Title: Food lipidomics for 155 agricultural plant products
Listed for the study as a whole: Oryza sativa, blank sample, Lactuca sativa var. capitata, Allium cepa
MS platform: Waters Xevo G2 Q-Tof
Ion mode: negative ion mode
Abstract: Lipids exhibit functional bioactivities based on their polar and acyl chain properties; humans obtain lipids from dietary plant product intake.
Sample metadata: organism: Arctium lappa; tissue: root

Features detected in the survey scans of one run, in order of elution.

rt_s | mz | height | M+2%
78 | 257.8206 | 1.6e2 | -
78 | 206.9758 | 1.7e2 | -
78 | 166.9060 | 1.7e2 | -
79 | 180.9228 | 3.8e2 | -
79 | 132.8687 | 2.8e2 | -
79 | 162.8392 | 5.2e2 | -
79 | 109.0370 | 4.4e2 | -
79 | 671.4650 | 1.5e2 | -
80 | 320.7202 | 2.7e2 | -
80 | 697.4763 | 1.7e2 | -
80 | 137.0106 | 4.4e2 | -
81 | 132.8652 | 2.4e2 | -
81 | 134.8659 | 4.4e2 | -
81 | 180.8361 | 4.3e2 | -
81 | 214.8796 | 1.8e2 | -
82 | 693.4395 | 4.5e2 | -
82 | 144.8838 | 3.1e2 | -
82 | 341.0471 | 3.3e2 | -
82 | 320.7144 | 3.4e2 | -
83 | 219.8482 | 3.2e2 | -
83 | 195.8107 | 2.5e2 | -
83 | 142.8834 | 1.8e2 | -
83 | 107.0231 | 1.6e2 | -
83 | 180.9271 | 3.0e2 | -
83 | 197.8105 | 4.5e2 | -
83 | 322.7153 | 3.8e2 | -
83 | 252.9980 | 1.8e2 | -
84 | 671.4545 | 2.3e2 | -
84 | 255.8210 | 1.7e2 | -
85 | 189.8624 | 2.8e2 | -
85 | 195.8127 | 2.6e2 | -
85 | 671.4613 | 2.0e2 | -
85 | 182.9221 | 3.5e2 | -
86 | 164.8343 | 1.6e2 | -
86 | 293.2068 | 3.1e2 | -
86 | 144.8799 | 4.3e2 | -
86 | 187.8612 | 4.2e2 | -
86 | 180.9254 | 3.4e2 | -
86 | 197.8078 | 2.2e2 | -
86 | 142.8846 | 1.5e2 | -
86 | 199.8069 | 1.4e2 | -
86 | 180.8386 | 4.5e2 | -
87 | 143.8692 | 2.2e2 | -
87 | 136.8604 | 1.5e2 | -
87 | 189.8587 | 4.0e2 | -
87 | 210.9501 | 3.8e2 | -
87 | 143.8659 | 2.6e2 | -
87 | 695.4603 | 3.6e2 | -
88 | 293.1764 | 2.0e2 | -
88 | 186.8588 | 1.5e2 | -
88 | 180.8439 | 5.5e2 | -
88 | 162.8405 | 4.6e2 | -
88 | 293.2171 | 3.6e2 | -
89 | 322.7116 | 3.7e2 | -
89 | 559.3127 | 1.8e2 | -
90 | 219.8468 | 3.5e2 | -
90 | 134.8649 | 3.2e2 | -
90 | 182.9232 | 3.8e2 | -
90 | 132.8664 | 3.7e2 | -
90 | 122.0386 | 1.7e2 | -
91 | 187.8587 | 5.1e2 | -
91 | 174.9519 | 1.9e2 | -
91 | 257.8233 | 1.6e2 | -
91 | 134.0370 | 1.6e2 | -
91 | 162.8362 | 5.1e2 | -
91 | 341.0477 | 3.3e2 | -
91 | 261.8955 | 1.4e2 | -
92 | 671.4636 | 2.2e2 | -
92 | 144.8843 | 2.3e2 | -
92 | 143.8650 | 2.3e2 | -
93 | 325.1824 | 4.0e2 | -
93 | 166.9097 | 1.5e2 | -
93 | 137.0100 | 1.4e2 | -
93 | 210.9495 | 4.1e2 | -
93 | 252.9941 | 2.6e2 | -
94 | 134.8665 | 2.9e2 | -
94 | 221.8424 | 3.7e2 | -
94 | 671.4729 | 3.4e2 | -
94 | 106.0391 | 2.0e2 | -
94 | 672.4570 | 1.9e2 | -
94 | 341.0435 | 1.9e2 | -
94 | 141.8700 | 3.2e2 | -
94 | 214.8828 | 1.6e2 | -
95 | 144.8758 | 2.8e2 | -
95 | 669.4417 | 2.6e2 | -
95 | 324.7089 | 1.9e2 | -
95 | 144.8870 | 1.6e2 | -
95 | 320.7212 | 2.3e2 | -
95 | 693.4582 | 2.2e2 | -
95 | 252.9954 | 1.8e2 | -
96 | 219.8452 | 4.4e2 | -
96 | 189.8604 | 3.4e2 | -
96 | 667.0695 | 3.1e2 | -
96 | 696.4587 | 1.7e2 | -
97 | 322.7118 | 2.6e2 | -
97 | 197.8067 | 5.5e2 | -
97 | 134.0362 | 1.6e2 | -
97 | 187.8616 | 4.2e2 | -
97 | 666.0619 | 4.1e2 | -
97 | 143.8651 | 1.8e2 | -
98 | 134.8692 | 3.1e2 | -
98 | 320.7137 | 2.5e2 | -
98 | 320.7210 | 3.2e2 | -
98 | 132.8656 | 2.4e2 | -
98 | 206.9759 | 1.8e2 | -
98 | 667.0557 | 2.0e2 | -
98 | 123.0562 | 1.8e2 | -
98 | 564.3334 | 1.7e2 | -
98 | 137.0101 | 2.9e2 | -
99 | 476.2754 | 4.1e2 | -
99 | 695.4665 | 3.4e2 | -
99 | 109.0413 | 4.5e2 | -
99 | 182.9210 | 3.0e2 | -
99 | 124.0537 | 2.0e2 | -
101 | 144.8835 | 2.7e2 | -
101 | 189.8612 | 4.6e2 | -
101 | 565.3261 | 2.7e2 | -
101 | 252.9943 | 2.0e2 | -
101 | 137.0121 | 1.5e2 | -
101 | 210.9505 | 2.1e2 | -
102 | 148.0519 | 2.0e2 | -
102 | 182.9257 | 1.6e2 | -
103 | 187.8635 | 4.3e2 | -
103 | 134.8671 | 3.2e2 | -
103 | 696.4637 | 1.5e2 | -
103 | 695.4731 | 2.2e2 | -
104 | 123.0599 | 1.5e2 | -
104 | 669.4555 | 4.4e2 | -
104 | 564.3237 | 4.3e2 | -
104 | 189.8532 | 3.7e2 | -
104 | 143.8661 | 3.0e2 | -
104 | 182.9210 | 2.1e2 | -
105 | 320.7191 | 3.4e2 | -
105 | 696.4698 | 1.6e2 | -
105 | 197.8063 | 2.8e2 | -
106 | 106.0419 | 2.0e2 | -
106 | 339.1966 | 2.0e2 | -
106 | 320.7144 | 3.8e2 | -
106 | 189.8586 | 3.2e2 | -
107 | 693.4510 | 2.7e2 | -
107 | 197.8099 | 3.5e2 | -
107 | 164.8356 | 1.9e2 | -
108 | 107.0217 | 1.6e2 | -
108 | 106.0373 | 2.7e2 | -
109 | 137.0080 | 2.5e2 | -
110 | 160.8417 | 4.8e2 | -
110 | 162.8422 | 3.7e2 | -
110 | 255.8196 | 1.5e2 | -
110 | 141.8699 | 4.0e2 | -
110 | 134.0351 | 1.7e2 | -
110 | 695.4674 | 3.1e2 | -
110 | 182.9229 | 2.1e2 | -
111 | 144.8815 | 3.5e2 | -
111 | 174.9577 | 1.9e2 | -
111 | 180.8425 | 5.4e2 | -
111 | 210.9486 | 2.6e2 | -
111 | 322.7130 | 2.7e2 | -
111 | 141.8680 | 1.9e2 | -
111 | 106.0418 | 4.0e2 | -
112 | 180.9217 | 4.2e2 | -
112 | 142.8829 | 2.3e2 | -
112 | 206.9710 | 2.1e2 | -
112 | 180.9268 | 1.8e2 | -
112 | 144.8853 | 1.4e2 | -
113 | 132.8666 | 2.8e2 | -
113 | 221.8448 | 2.3e2 | -
113 | 137.0100 | 2.0e2 | -
113 | 322.7175 | 3.1e2 | -
113 | 182.9251 | 2.4e2 | -
113 | 485.2893 | 4.3e2 | -
113 | 132.8706 | 2.7e2 | -
113 | 134.8660 | 3.3e2 | -
113 | 255.8248 | 1.9e2 | -
114 | 540.3347 | 2.8e2 | -
114 | 219.8483 | 3.8e2 | -
114 | 187.8610 | 4.3e2 | -
114 | 189.8579 | 3.1e2 | -
114 | 136.8641 | 1.5e2 | -
114 | 453.2827 | 4.5e2 | -
114 | 195.8106 | 4.2e2 | -
115 | 669.4556 | 1.6e2 | -
115 | 141.8708 | 2.3e2 | -
115 | 318.7159 | 2.0e2 | -
116 | 134.0355 | 2.3e2 | -
116 | 320.7124 | 2.2e2 | -
117 | 195.8054 | 2.9e2 | -
117 | 695.4606 | 3.2e2 | -
117 | 195.8100 | 3.6e2 | -
117 | 221.8416 | 3.4e2 | -
117 | 276.7409 | 2.5e2 | -
118 | 219.8471 | 4.3e2 | -
118 | 669.4258 | 2.0e2 | -
118 | 255.8205 | 2.3e2 | -
118 | 671.4606 | 5.0e2 | -
118 | 109.0445 | 4.0e2 | -
118 | 123.0554 | 1.7e2 | -
118 | 148.0486 | 1.5e2 | -
119 | 485.2826 | 2.0e2 | -
119 | 164.8349 | 2.6e2 | -
119 | 214.8834 | 1.6e2 | -
119 | 182.9212 | 1.5e2 | -
119 | 137.0135 | 2.9e2 | -
119 | 174.9576 | 2.1e2 | -
119 | 132.8654 | 2.0e2 | -
120 | 189.8603 | 3.2e2 | -
120 | 199.8066 | 2.0e2 | -
120 | 132.8682 | 1.7e2 | -
120 | 318.7236 | 1.5e2 | -
120 | 696.4674 | 1.8e2 | -
120 | 143.8643 | 1.7e2 | -
121 | 197.8069 | 3.3e2 | -
121 | 144.8810 | 2.1e2 | -
121 | 205.9413 | 1.4e2 | -
122 | 168.8846 | 1.6e2 | -
122 | 134.8670 | 3.8e2 | -
122 | 195.8149 | 3.7e2 | -
122 | 164.8366 | 2.2e2 | -
123 | 322.7152 | 2.7e2 | -
123 | 136.8605 | 2.0e2 | -
123 | 160.8420 | 5.4e2 | -
124 | 221.8436 | 3.0e2 | -
124 | 341.0450 | 2.2e2 | -
124 | 127.0539 | 1.6e2 | -
124 | 670.4451 | 1.7e2 | -
124 | 106.0439 | 2.0e2 | -
124 | 137.0089 | 1.6e2 | -
125 | 136.0502 | 1.7e2 | -
125 | 320.7191 | 3.1e2 | -
126 | 695.4534 | 4.3e2 | -
126 | 221.8403 | 3.1e2 | -
126 | 142.8854 | 1.7e2 | -
126 | 671.4650 | 5.2e2 | -
126 | 164.8354 | 2.4e2 | -
126 | 696.4757 | 2.8e2 | -
126 | 697.4746 | 2.5e2 | -
126 | 210.8907 | 1.6e2 | -
126 | 206.9760 | 1.4e2 | -
127 | 141.8656 | 3.2e2 | -
127 | 199.8034 | 2.7e2 | -
127 | 219.8432 | 4.3e2 | -
127 | 143.8636 | 2.2e2 | -
128 | 195.8115 | 4.2e2 | -
128 | 187.8593 | 3.8e2 | -
128 | 127.0526 | 2.5e2 | -
128 | 221.8466 | 1.6e2 | -
128 | 123.0568 | 3.0e2 | -
128 | 669.4519 | 2.4e2 | -
128 | 134.8641 | 1.9e2 | -
128 | 807.4026 | 2.9e2 | -
129 | 1227.7183 | 1.8e2 | -
129 | 756.3088 | 1.7e2 | -
130 | 627.3588 | 5.0e2 | -
130 | 1175.7466 | 3.6e2 | -
130 | 602.3415 | 3.9e2 | -
130 | 695.4663 | 3.6e2 | -
131 | 164.8347 | 3.0e2 | -
131 | 219.8376 | 1.7e2 | -
132 | 662.3294 | 4.9e2 | -
132 | 106.0416 | 2.0e2 | -
133 | 694.4631 | 1.6e2 | -
133 | 612.3835 | 4.7e2 | -
133 | 137.0107 | 1.4e2 | -
133 | 134.8632 | 2.3e2 | -
133 | 109.0401 | 5.0e2 | -
134 | 199.8068 | 1.8e2 | -
134 | 144.8813 | 2.9e2 | -
134 | 197.8078 | 4.2e2 | -
134 | 164.8381 | 2.8e2 | -
135 | 322.7115 | 3.1e2 | -
135 | 600.3515 | 2.1e2 | -
135 | 182.8366 | 1.7e2 | -
135 | 141.8674 | 2.2e2 | -
135 | 143.8630 | 1.9e2 | -
135 | 107.0229 | 1.7e2 | -
135 | 697.4773 | 3.8e2 | -
135 | 695.4628 | 3.7e2 | -
135 | 134.8659 | 2.9e2 | -
135 | 199.7996 | 2.4e2 | -
136 | 197.8119 | 2.8e2 | -
136 | 109.0385 | 5.1e2 | -
136 | 195.8065 | 3.7e2 | -
136 | 320.7169 | 2.6e2 | -
136 | 210.9584 | 1.4e2 | -
136 | 219.8415 | 4.2e2 | -
137 | 693.4563 | 3.7e2 | -
137 | 168.8854 | 2.3e2 | -
137 | 252.9960 | 1.7e2 | -
137 | 106.0411 | 1.6e2 | -
137 | 221.8406 | 4.1e2 | -
137 | 219.8465 | 4.8e2 | -
138 | 189.8588 | 3.2e2 | -
138 | 109.0424 | 4.3e2 | -
138 | 670.4507 | 1.6e2 | -
138 | 141.8689 | 4.3e2 | -
138 | 134.0372 | 2.3e2 | -
138 | 696.4648 | 1.7e2 | -
139 | 195.8106 | 3.8e2 | -
139 | 144.8811 | 3.1e2 | -
140 | 150.0641 | 2.1e2 | -
140 | 257.8172 | 2.4e2 | -
140 | 160.8415 | 5.0e2 | -
140 | 170.8835 | 1.9e2 | -
141 | 210.9511 | 1.5e2 | -
141 | 160.8390 | 4.4e2 | -
141 | 221.8382 | 3.5e2 | -
141 | 109.0396 | 5.4e2 | -
141 | 255.8237 | 3.4e2 | -
142 | 440.0475 | 3.2e2 | -
142 | 134.8643 | 2.4e2 | -
143 | 136.0490 | 2.8e2 | -
143 | 440.0651 | 1.6e2 | -
143 | 164.8312 | 1.9e2 | -
144 | 182.8367 | 3.1e2 | -
144 | 137.0096 | 1.8e2 | -
145 | 197.8068 | 4.6e2 | -
145 | 669.4687 | 2.1e2 | -
145 | 174.9548 | 1.8e2 | -
145 | 693.4503 | 4.2e2 | -
145 | 134.0318 | 1.8e2 | -
146 | 189.8566 | 3.4e2 | -
146 | 144.8831 | 3.9e2 | -
146 | 696.4637 | 1.9e2 | -
146 | 180.9185 | 1.5e2 | -
146 | 610.3757 | 3.0e2 | -
146 | 320.7183 | 2.5e2 | -
146 | 148.0519 | 2.2e2 | -
146 | 106.0390 | 2.0e2 | -
147 | 120.0557 | 1.9e2 | -
147 | 197.8097 | 3.8e2 | -
147 | 142.8823 | 2.9e2 | -
147 | 210.9513 | 1.9e2 | -
148 | 221.8423 | 4.0e2 | -
148 | 143.8699 | 2.1e2 | -
148 | 123.0555 | 1.9e2 | -
148 | 137.0326 | 1.7e2 | -
148 | 696.4689 | 3.2e2 | -
148 | 610.3647 | 2.5e2 | -
148 | 137.0083 | 4.3e2 | -
148 | 669.4487 | 2.7e2 | -
148 | 672.4733 | 2.6e2 | -
148 | 141.8661 | 2.2e2 | -
150 | 187.8599 | 4.5e2 | -
150 | 141.8698 | 3.7e2 | -
150 | 134.8658 | 2.8e2 | -
150 | 164.8337 | 2.3e2 | -
150 | 148.0511 | 1.5e2 | -
150 | 195.8095 | 3.3e2 | -
150 | 124.0505 | 1.4e2 | -
151 | 199.8063 | 3.0e2 | -
151 | 255.8203 | 2.6e2 | -
152 | 793.4395 | 1.5e2 | -
152 | 189.8553 | 2.8e2 | -
152 | 164.8387 | 2.3e2 | -
152 | 669.4600 | 2.3e2 | -
152 | 603.4309 | 1.6e2 | -
153 | 610.3727 | 2.4e2 | -
153 | 134.8642 | 1.7e2 | -
153 | 132.8708 | 1.9e2 | -
153 | 160.8381 | 4.1e2 | -
153 | 141.8655 | 3.5e2 | -
154 | 219.8466 | 4.7e2 | -
154 | 320.7183 | 2.1e2 | -
154 | 142.8832 | 3.1e2 | -
155 | 109.0386 | 3.8e2 | -
155 | 137.0071 | 1.8e2 | -
155 | 132.8657 | 1.6e2 | -
155 | 122.0326 | 1.6e2 | -
155 | 221.8385 | 4.7e2 | -
155 | 669.4535 | 3.2e2 | -
156 | 195.8119 | 3.7e2 | -
156 | 672.4590 | 3.0e2 | -
156 | 669.4455 | 2.8e2 | -
156 | 199.8024 | 5.0e2 | -
156 | 697.4791 | 2.6e2 | -
156 | 221.8434 | 4.5e2 | -
156 | 696.4633 | 2.2e2 | -
156 | 137.0077 | 2.0e2 | -
157 | 257.8238 | 1.7e2 | -
157 | 297.8659 | 1.5e2 | -
157 | 320.7183 | 2.1e2 | -
158 | 695.4623 | 5.4e2 | -
158 | 144.8837 | 2.8e2 | -
158 | 106.0410 | 2.6e2 | -
158 | 322.7219 | 2.5e2 | -
158 | 143.8643 | 1.7e2 | -
158 | 142.8818 | 1.7e2 | -
158 | 132.8677 | 1.8e2 | -
159 | 500.0863 | 2.1e2 | -
160 | 444.0649 | 2.0e2 | -
160 | 320.7127 | 1.9e2 | -
160 | 442.0726 | 5.0e2 | -
160 | 162.8392 | 4.2e2 | -
160 | 699.4842 | 1.6e2 | -
161 | 187.8600 | 4.4e2 | -
161 | 189.8560 | 2.9e2 | -
161 | 144.8807 | 2.5e2 | -
161 | 696.4725 | 2.0e2 | -
161 | 137.0085 | 2.6e2 | -
163 | 182.8374 | 1.5e2 | -
163 | 320.7163 | 2.7e2 | -
